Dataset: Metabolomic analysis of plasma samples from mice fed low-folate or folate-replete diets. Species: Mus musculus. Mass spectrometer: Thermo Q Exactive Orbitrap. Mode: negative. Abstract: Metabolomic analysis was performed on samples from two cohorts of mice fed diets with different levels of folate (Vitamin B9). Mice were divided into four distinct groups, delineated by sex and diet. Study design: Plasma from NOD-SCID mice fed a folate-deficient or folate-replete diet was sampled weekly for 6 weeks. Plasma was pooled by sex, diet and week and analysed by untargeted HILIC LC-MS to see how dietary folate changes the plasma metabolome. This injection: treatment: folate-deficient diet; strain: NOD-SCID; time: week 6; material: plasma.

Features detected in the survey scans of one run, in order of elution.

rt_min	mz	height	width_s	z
1.89	269.176	7.4e4	8	-
1.91	578.312	2.4e5	18	-
1.91	226.182	1.6e5	22	-
1.91	249.150	1.1e5	28	-
1.91	932.605	9.8e4	16	-
1.91	79.957	9.3e4	18	-
1.91	455.220	8.7e4	18	-
1.91	270.171	8.4e4	10	-
1.91	544.342	8.4e4	12	-
1.91	564.333	8.3e4	20	-
1.91	599.378	7.0e4	15	-
1.91	423.253	6.1e4	12	-
1.93	92.026	1.8e5	7	-
1.93	211.134	1.5e5	13	-
1.93	278.226	1.3e5	13	-
1.93	490.295	1.2e5	27	-
1.93	262.145	1.1e5	8	-
1.93	199.135	1.1e5	13	-
1.93	503.302	1.0e5	16	-
1.93	209.119	8.9e4	20	-
1.93	125.001	8.8e4	7	-
1.93	496.282	8.6e4	27	-
1.93	250.065	8.2e4	12	-
1.93	235.122	8.1e4	21	-
1.93	785.594	8.0e4	7	-
1.93	898.623	6.3e4	16	-
1.93	96.969	6.0e4	12	-
1.93	268.156	6.0e4	9	-
1.93	139.084	5.2e4	10	-
1.95	180.019	2.6e5	23	-
1.95	185.119	2.5e5	10	-
1.95	224.130	2.1e5	10	-
1.95	149.010	1.5e5	8	-
1.95	179.092	1.5e5	10	-
1.95	928.573	1.3e5	14	-
1.95	166.041	1.1e5	13	-
1.95	540.331	1.0e5	22	-
1.95	365.141	9.8e4	10	-
1.95	110.976	9.0e4	5	-
1.95	528.295	8.2e4	15	-
1.95	339.689	7.2e4	9	-
1.95	538.316	7.1e4	13	-
1.95	788.552	6.6e4	10	-
1.95	149.134	6.5e4	6	-
1.95	239.093	6.3e4	20	-
1.95	301.229	6.1e4	9	-
1.95	860.609	5.2e4	21	-
1.97	520.343	2.8e5	18	1
1.97	359.191	2.5e5	12	1
1.97	492.311	2.1e5	25	-
1.97	325.239	1.6e5	9	-
1.97	904.575	1.2e5	14	1
1.97	498.290	1.1e5	13	-
1.97	542.347	8.5e4	18	-
1.97	170.119	8.0e4	38	-
1.97	191.108	7.9e4	20	-
1.97	568.365	7.9e4	21	-
1.97	207.140	7.6e4	16	-
1.97	661.390	6.8e4	17	-
1.97	201.114	6.4e4	19	-
1.97	739.516	5.4e4	8	-
1.97	323.224	5.3e4	9	-
1.97	316.042	5.2e4	6	-
1.99	488.279	2.7e5	20	1
1.99	307.065	2.5e5	15	-
1.99	237.081	1.5e5	13	-
1.99	431.220	1.5e5	22	-
1.99	177.093	1.4e5	8	-
1.99	201.023	1.2e5	9	-
1.99	78.959	7.9e4	21	-
1.99	469.254	7.7e4	17	-
1.99	258.117	6.4e4	7	-
1.99	225.114	6.0e4	16	-
2.01	419.258	1.5e5	34	-
2.01	245.049	1.4e5	8	-
2.01	256.192	1.3e5	7	-
2.01	233.076	1.1e5	12	-
2.01	255.067	1.1e5	7	-
2.02	147.118	1.8e5	8	-
2.02	125.001	8.8e4	9	-
2.02	850.613	7.3e4	42	-
2.02	542.309	6.8e4	17	-
2.02	833.580	5.3e4	8	-
2.04	207.059	2.1e5	13	-
2.04	187.089	1.8e5	9	-
2.04	187.134	8.4e4	21	-
2.04	333.208	7.1e4	10	-
2.04	493.314	5.8e4	6	-
2.04	143.916	5.2e4	32	-
2.06	345.208	1.9e5	15	1
2.06	187.098	1.7e5	8	-
2.06	381.205	1.2e5	41	-
2.06	158.119	8.7e4	6	-
2.06	181.087	6.0e4	22	-
2.06	370.155	5.2e4	5	-
2.08	213.093	2.0e5	7	-
2.08	583.258	1.4e5	12	-
2.08	225.150	1.1e5	17	-
2.08	209.130	9.0e4	10	-
2.08	425.232	8.5e4	10	-
2.08	321.193	8.2e4	7	-
2.08	343.214	8.2e4	10	-
2.08	209.056	7.0e4	10	-
2.08	243.174	7.0e4	7	-
2.08	213.077	6.2e4	32	-
2.10	309.208	1.1e5	13	-
2.10	249.071	8.2e4	8	-
2.10	225.008	7.7e4	8	-
2.10	145.124	7.0e4	12	-
2.10	109.041	7.0e4	233	-
2.10	106.041	6.3e4	26	-
2.10	133.087	4.0e4	10	-
2.12	693.281	1.2e5	8	-
2.12	250.055	1.0e5	5	-
2.12	252.080	7.1e4	12	-
2.12	261.150	5.5e4	214	-
2.12	342.136	4.8e4	22	-
2.14	514.285	2.3e5	8	1
2.14	169.088	1.1e5	15	-
2.14	295.192	1.1e5	8	-
2.14	186.114	9.1e4	10	-
2.14	307.192	6.6e4	14	-
2.14	298.980	5.8e4	11	-
2.14	251.166	5.1e4	11	-
2.14	386.183	5.0e4	9	-
2.16	141.092	2.4e5	10	-
2.16	173.119	2.0e5	7	-
2.16	212.130	1.6e5	7	-
2.16	593.189	1.4e5	9	1
2.16	285.208	1.3e5	6	-
2.16	245.140	9.7e4	7	-
2.16	111.045	7.5e4	12	-
2.16	227.087	6.4e4	5	-
2.16	263.202	6.2e4	6	-
2.16	170.029	5.7e4	8	-
2.16	344.209	5.6e4	5	-
2.16	94.982	5.2e4	17	-
2.16	269.104	4.9e4	15	-
2.16	139.077	4.8e4	13	-
2.16	297.208	4.6e4	9	-
2.16	398.139	4.1e4	8	-
2.16	257.140	3.9e4	10	-
2.16	200.174	3.3e4	12	-
2.18	407.282	2.8e5	6	1
2.18	153.020	2.8e5	9	-
2.18	251.087	2.5e5	6	-
2.18	142.070	2.5e5	5	-
2.18	188.039	2.5e5	6	-
2.18	431.231	2.4e5	6	-
2.18	241.085	2.1e5	5	-
2.18	127.077	2.1e5	7	-
2.18	256.156	2.0e5	6	-
2.18	249.187	2.0e5	6	-
2.18	269.176	2.0e5	6	-
2.18	258.172	1.9e5	12	-
2.18	215.111	1.8e5	5	-
2.18	237.134	1.7e5	5	-
2.18	159.103	1.5e5	14	-
2.18	315.182	1.4e5	5	-
2.18	601.325	1.3e5	5	-
2.18	243.124	1.3e5	5	-
2.18	263.150	1.3e5	5	-
2.18	99.009	1.2e5	5	-
2.18	376.227	1.2e5	8	-
2.18	633.259	1.1e5	5	-
2.18	154.088	1.1e5	10	-
2.18	145.087	1.1e5	5	-
2.18	271.192	1.1e5	5	-
2.18	303.128	1.0e5	6	-
2.18	444.071	9.3e4	5	-
2.18	380.258	8.7e4	8	-
2.18	227.093	8.1e4	17	-
2.18	227.129	7.9e4	11	-
2.18	135.045	7.5e4	29	-
2.18	909.471	7.5e4	9	2
2.18	153.092	7.3e4	23	-
2.18	325.203	7.3e4	5	-
2.18	223.109	7.0e4	6	-
2.18	273.171	7.0e4	8	-
2.18	185.082	6.9e4	77	-
2.18	211.098	6.5e4	15	-
2.18	347.154	5.8e4	9	-
2.18	229.145	5.7e4	13	-
2.18	196.099	5.6e4	8	-
2.18	311.187	5.3e4	13	-
2.18	285.172	5.2e4	19	-
2.18	210.114	4.5e4	12	-
2.18	287.187	4.1e4	9	-
2.20	255.161	2.7e5	6	-
2.20	236.093	2.3e5	8	-
2.20	321.139	2.1e5	5	-
2.20	649.253	2.0e5	6	1
2.20	193.036	1.9e5	6	-
2.20	267.161	1.5e5	5	-
2.20	163.077	1.4e5	6	-
2.20	261.135	1.3e5	9	-
2.20	417.214	1.3e5	5	-
2.20	298.167	1.3e5	5	-
2.20	229.156	1.2e5	7	-
2.20	400.199	1.2e5	5	-
2.20	163.041	1.1e5	14	-
2.20	149.061	1.0e5	6	-
2.20	199.098	9.2e4	19	-
2.20	299.187	8.5e4	6	-
2.20	277.112	8.2e4	5	-
2.20	197.155	6.6e4	7	-
2.20	125.097	5.3e4	19	-
2.20	193.051	5.3e4	13	-
2.20	189.114	4.5e4	6	-
2.20	226.109	4.2e4	31	-
2.20	209.155	3.9e4	6	-
2.22	609.186	2.5e5	12	1
2.22	202.109	1.3e5	18	-
2.22	429.178	9.9e4	6	-
2.22	319.123	6.9e4	9	-
2.22	217.109	4.0e4	8	-
2.24	243.161	2.0e5	9	1
2.24	310.130	4.9e4	18	-
2.24	215.093	4.8e4	31	-
2.26	289.083	1.4e5	20	2
2.26	207.013	7.9e4	14	-
2.26	329.192	3.6e4	39	-
2.28	295.131	1.7e5	13	-
2.28	321.148	8.1e4	12	-
2.28	170.083	6.4e4	44	-
2.28	883.541	4.7e4	32	-
2.30	116.929	1.8e5	41	-
2.30	125.900	1.5e5	104	-
2.30	182.046	1.3e5	14	-
2.30	226.019	6.4e4	12	-
2.30	390.054	5.7e4	17	-
2.30	586.084	4.6e4	13	-
2.30	286.049	3.4e4	8	-
2.30	767.549	3.2e4	8	-
2.32	232.024	5.5e4	12	-
2.32	474.147	3.8e4	12	-
2.32	105.056	3.4e4	9	-
2.32	875.626	2.6e4	21	-
2.34	277.130	1.3e5	36	-
2.34	219.172	3.5e4	11	-
2.34	122.073	3.0e4	20	-
2.34	269.213	2.5e4	6	-
2.34	296.134	2.4e4	8	-
2.36	194.906	2.2e5	61	-
2.36	146.025	7.2e4	38	-
2.36	195.906	3.5e4	40	-
2.38	213.964	5.3e4	9	-
2.38	271.062	3.8e4	28	-
2.39	236.049	1.5e5	40	1
2.39	199.008	1.2e5	17	-
2.39	203.003	1.0e5	11	-
2.39	632.330	3.0e4	26	-
2.41	224.023	5.3e4	26	-
2.41	172.984	5.3e4	6	-
2.41	283.156	2.9e4	56	-
2.41	114.056	2.6e4	157	-
2.43	92.984	4.9e4	26	-
2.43	94.069	4.2e4	24	-
2.43	194.083	2.8e4	59	-
2.43	816.582	2.4e4	7	-
2.45	184.962	3.1e4	143	-
2.45	93.001	2.8e4	80	-
2.45	166.047	2.4e4	39	-
2.47	149.001	1.0e5	12	-
2.47	173.991	6.0e4	9	-
2.47	130.088	4.9e4	37	-
2.47	191.108	2.6e4	139	-
2.49	136.017	6.6e4	12	-
2.49	92.022	4.5e4	38	-
2.49	167.083	4.0e4	13	-
2.51	137.025	7.1e4	14	-
2.51	180.034	5.3e4	17	-
2.51	147.046	3.4e4	20	-
2.51	395.993	3.1e4	26	-
2.53	94.982	7.1e4	6	-
2.55	171.013	1.1e5	15	-
2.55	217.996	3.8e4	7	-
2.57	250.065	8.0e4	30	-
2.57	252.062	3.0e4	27	-
2.59	93.019	2.7e4	155	-
2.61	242.177	2.4e5	11	1
2.61	112.041	6.7e4	39	-
2.61	219.172	3.9e4	14	-
2.61	132.075	3.1e4	20	-
2.63	165.056	2.2e5	19	-
2.63	158.083	2.1e5	31	-
2.63	74.025	4.5e4	32	-
2.63	125.061	4.0e4	38	-
2.63	198.114	2.5e4	6	-
2.65	203.083	3.3e4	22	-
2.67	202.018	6.9e4	11	-
2.67	187.062	6.8e4	36	-
2.67	173.102	3.0e4	32	-
2.69	220.066	2.6e4	25	-
2.71	253.018	1.8e5	12	1
2.71	366.033	8.2e4	27	-
2.71	181.992	6.9e4	11	-
2.71	248.006	3.6e4	10	-
2.71	273.066	2.8e4	13	-
2.73	211.135	2.6e4	143	-
2.73	83.025	2.4e4	28	-
2.75	156.031	2.1e5	33	-
2.75	148.041	8.2e4	11	-
2.75	171.832	2.8e4	47	-
2.75	159.086	2.4e4	10	-
2.77	173.082	3.3e4	73	-
2.79	143.035	1.1e5	41	-
2.79	272.884	5.2e4	144	-
2.79	466.309	2.9e4	66	-
2.81	376.038	5.8e4	26	-
2.83	166.041	2.4e4	195	-
2.85	226.018	5.8e4	11	-
2.85	167.837	4.8e4	50	-
2.85	94.069	2.7e4	51	-
2.87	204.982	2.9e4	8	-
2.87	226.182	2.7e4	36	-
2.87	173.072	2.6e4	31	-
2.89	188.987	2.7e5	10	-
2.89	194.050	3.3e4	17	-
2.89	241.120	3.3e4	55	-
2.89	178.966	2.8e4	7	-
2.91	210.078	2.4e4	37	-
2.93	580.054	3.0e4	28	-
2.93	127.052	2.6e4	139	-
2.95	249.089	4.1e4	26	-
2.95	429.178	2.5e4	12	-
2.97	429.116	1.8e5	38	-
2.97	167.035	1.1e5	11	-
2.97	279.996	1.0e5	12	-
2.97	371.067	2.9e4	195	-
2.97	400.199	2.8e4	8	-
2.97	191.058	2.7e4	16	-
2.99	178.051	9.3e4	19	-
2.99	188.093	8.6e4	24	-
2.99	156.067	8.0e4	37	-
2.99	572.069	5.8e4	24	-
2.99	233.104	3.6e4	33	-
2.99	241.084	3.6e4	12	-
3.01	121.041	2.1e5	12	-
3.01	125.036	2.0e5	17	-
3.01	337.040	8.2e4	16	-
3.01	133.087	4.9e4	368	-
3.01	341.125	3.3e4	28	-
3.01	574.066	2.5e4	17	-
3.03	190.055	2.6e5	22	-
3.03	244.029	8.2e4	11	-
3.03	301.112	3.7e4	19	-
3.05	198.069	4.5e4	14	-
3.07	188.036	9.0e4	16	-
3.07	247.119	3.1e4	32	-
3.07	153.076	2.8e4	16	-
3.07	166.047	2.5e4	55	-
3.09	430.109	2.5e5	37	-
3.09	201.114	5.7e4	23	-
3.09	827.076	4.3e4	10	-
3.09	265.120	2.5e4	18	-
3.11	149.028	3.0e4	13	-
3.13	253.145	7.6e4	43	-
3.13	281.140	3.2e4	48	-
3.13	111.009	2.5e4	17	-
3.15	144.046	8.5e4	23	-
3.15	431.113	6.6e4	34	-
3.15	419.059	4.3e4	19	-
3.15	319.141	3.7e4	29	-
3.15	130.067	3.5e4	16	-
3.17	138.020	1.3e5	18	-
3.17	263.060	4.6e4	18	-
3.17	321.148	4.5e4	25	-
3.19	203.998	2.1e5	11	-
3.19	602.079	1.2e5	26	1
3.19	151.052	8.2e4	14	-
3.19	156.046	5.6e4	12	-
3.19	166.062	2.7e4	100	-
3.19	189.078	2.6e4	29	-
3.21	218.046	1.1e5	13	-
3.21	146.062	4.8e4	11	-
3.23	205.868	5.9e4	35	-
3.23	99.045	4.0e4	84	-
3.23	185.869	2.6e4	71	-
3.25	188.072	5.9e4	14	-
3.25	224.049	5.6e4	28	-
3.25	219.172	4.2e4	65	-
3.25	169.051	2.9e4	26	-
3.25	283.802	2.6e4	58	-
3.27	186.114	2.2e5	29	-
3.27	195.034	1.0e5	23	-
3.27	259.046	5.6e4	14	-
3.29	467.142	3.3e4	66	-
3.29	343.065	3.3e4	75	-
3.29	257.140	2.7e4	37	-
3.29	132.930	2.6e4	100	-
3.31	176.039	1.3e5	19	-
3.31	99.009	1.0e5	22	-
3.33	113.036	3.2e4	94	-
3.33	367.162	3.2e4	43	-
3.33	186.078	3.1e4	25	-
3.35	204.982	7.7e4	10	-
3.35	229.039	4.7e4	13	-
3.37	188.003	3.9e4	8	-
3.37	501.038	3.7e4	25	-
